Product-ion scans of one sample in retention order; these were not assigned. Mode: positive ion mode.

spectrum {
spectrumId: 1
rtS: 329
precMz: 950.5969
132.0991 Th, 182 / 162.1125 Th, 254 /
191.0968 Th, 62 / 371.2644 Th, 116 /
373.2747 Th, 84 / 486.2868 Th, 91 /
488.2893 Th, 78 / 490.2878 Th, 87 /
506.2917 Th, 214 / 524.3016 Th, 500 /
525.3087 Th, 149 / 540.2836 Th, 129 /
540.3276 Th, 91 / 540.3804 Th, 164 /
542.3040 Th, 999 / 543.3098 Th, 546 /
544.3162 Th, 112 / 546.1098 Th, 83
}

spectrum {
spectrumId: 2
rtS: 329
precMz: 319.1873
105.0692 Th, 59 / 119.0863 Th, 60 /
121.1000 Th, 67 / 125.0172 Th, 207 /
135.0820 Th, 61 / 137.0955 Th, 90 /
152.0245 Th, 310 / 155.0244 Th, 999 /
160.0876 Th, 61 / 165.0867 Th, 264 /
173.0912 Th, 81 / 177.0862 Th, 60 /
183.0173 Th, 96 / 184.0488 Th, 404 /
189.0844 Th, 79 / 201.0257 Th, 56 /
203.1031 Th, 168 / 212.0437 Th, 108
}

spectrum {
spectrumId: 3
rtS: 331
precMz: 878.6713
373.2715 Th, 193 / 374.2739 Th, 177 /
381.3095 Th, 245 / 399.3230 Th, 559 /
414.2904 Th, 454 / 415.3034 Th, 194 /
417.3321 Th, 877 / 418.3342 Th, 227 /
426.3108 Th, 205 / 431.3095 Th, 184 /
432.3095 Th, 535 / 433.3098 Th, 262 /
450.3178 Th, 344 / 453.3461 Th, 202 /
470.3810 Th, 683 / 471.3749 Th, 182 /
472.2993 Th, 999 / 473.3081 Th, 191
}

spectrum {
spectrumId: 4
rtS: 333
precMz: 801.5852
337.2520 Th, 28 / 355.2603 Th, 999 /
356.2635 Th, 268 / 357.2719 Th, 81 /
371.2512 Th, 51 / 373.2701 Th, 547 /
374.2744 Th, 149 / 375.2807 Th, 21 /
391.2863 Th, 23
}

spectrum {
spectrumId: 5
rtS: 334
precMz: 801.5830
121.1012 Th, 20 / 319.2381 Th, 20 /
337.2492 Th, 87 / 338.2571 Th, 23 /
355.2606 Th, 999 / 356.2655 Th, 309 /
357.2815 Th, 74 / 371.2541 Th, 73 /
373.2722 Th, 651 / 374.2751 Th, 108 /
375.2723 Th, 21 / 392.2917 Th, 27
}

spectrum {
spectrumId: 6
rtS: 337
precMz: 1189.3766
355.2534 Th, 148 / 357.2769 Th, 999 /
358.2765 Th, 305 / 373.2701 Th, 154 /
375.2887 Th, 580 / 376.2855 Th, 179 /
397.2688 Th, 123 / 415.2746 Th, 210 /
591.4256 Th, 120 / 600.4321 Th, 468 /
600.9320 Th, 342 / 601.4457 Th, 208 /
785.5773 Th, 124 / 786.5787 Th, 109 /
796.5801 Th, 265 / 797.0865 Th, 267 /
797.5759 Th, 145 / 807.5774 Th, 199
}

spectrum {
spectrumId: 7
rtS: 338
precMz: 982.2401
339.2656 Th, 24 / 357.2754 Th, 999 /
358.2789 Th, 256 / 359.2827 Th, 39 /
375.2858 Th, 488 / 376.2896 Th, 126 /
377.2927 Th, 23 / 749.5680 Th, 101 /
750.5709 Th, 55 / 767.5770 Th, 70 /
768.5806 Th, 38 / 785.5876 Th, 53 /
786.5901 Th, 28
}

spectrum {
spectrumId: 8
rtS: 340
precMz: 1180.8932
133.0851 Th, 38 / 155.0708 Th, 74 /
205.1050 Th, 83 / 213.1104 Th, 44 /
229.1913 Th, 43 / 249.1287 Th, 43 /
331.1288 Th, 56 / 340.2652 Th, 68 /
357.2745 Th, 999 / 358.2779 Th, 494 /
367.1673 Th, 40 / 375.2844 Th, 180 /
376.2859 Th, 91 / 377.2909 Th, 41 /
544.3255 Th, 49 / 640.3469 Th, 46 /
641.3445 Th, 62 / 750.5827 Th, 45
}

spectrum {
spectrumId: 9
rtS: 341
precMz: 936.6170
155.0674 Th, 55 / 319.2354 Th, 38 /
337.2485 Th, 79 / 338.2526 Th, 62 /
472.2808 Th, 30 / 490.2921 Th, 999 /
491.2932 Th, 298 / 492.2894 Th, 81 /
508.3007 Th, 680 / 509.3048 Th, 225 /
510.3074 Th, 36 / 526.3169 Th, 474 /
527.3140 Th, 245 / 528.3199 Th, 58 /
542.3057 Th, 32 / 544.3237 Th, 668 /
545.3250 Th, 313 / 546.3198 Th, 40
}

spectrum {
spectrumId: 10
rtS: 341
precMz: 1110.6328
490.2863 Th, 50 / 491.2902 Th, 39 /
508.3005 Th, 56 / 509.3072 Th, 52 /
526.3079 Th, 68 / 527.3138 Th, 81 /
528.3185 Th, 21 / 544.3220 Th, 169 /
545.3253 Th, 221 / 546.3278 Th, 116 /
547.3295 Th, 35 / 566.3043 Th, 999 /
567.3072 Th, 297 / 568.3125 Th, 60 /
1110.6241 Th, 46
}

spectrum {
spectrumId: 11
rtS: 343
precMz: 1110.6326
490.2918 Th, 64 / 491.2953 Th, 54 /
508.2977 Th, 66 / 509.3036 Th, 47 /
526.3094 Th, 71 / 527.3138 Th, 60 /
528.3198 Th, 30 / 544.3213 Th, 194 /
545.3256 Th, 227 / 546.3268 Th, 122 /
547.3323 Th, 21 / 566.3035 Th, 999 /
567.3091 Th, 318 / 568.3067 Th, 55 /
1110.6324 Th, 34
}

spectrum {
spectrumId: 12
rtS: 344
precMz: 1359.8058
155.0686 Th, 118 / 173.0806 Th, 99 /
213.1065 Th, 106 / 236.1143 Th, 68 /
245.1356 Th, 60 / 249.1294 Th, 88 /
395.1793 Th, 87 / 396.1974 Th, 68 /
439.2122 Th, 60 / 544.3217 Th, 999 /
545.3315 Th, 265 / 546.3264 Th, 67 /
557.2453 Th, 63 / 1087.6434 Th, 838 /
1088.6407 Th, 473 / 1089.6719 Th, 189 /
1090.6411 Th, 88 / 1091.6641 Th, 77
}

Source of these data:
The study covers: Homo sapiens, Bacteria
Acquired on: Orbitrap Fusion
Preparation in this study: Fecal samples; TMT MS3 quantitative proteomics on Orbitrap Fusion; metabolomics by LC-MS/MS on Bruker Maxis qTOF.
Title: UC Severity Multiomics MSV000082094
Repository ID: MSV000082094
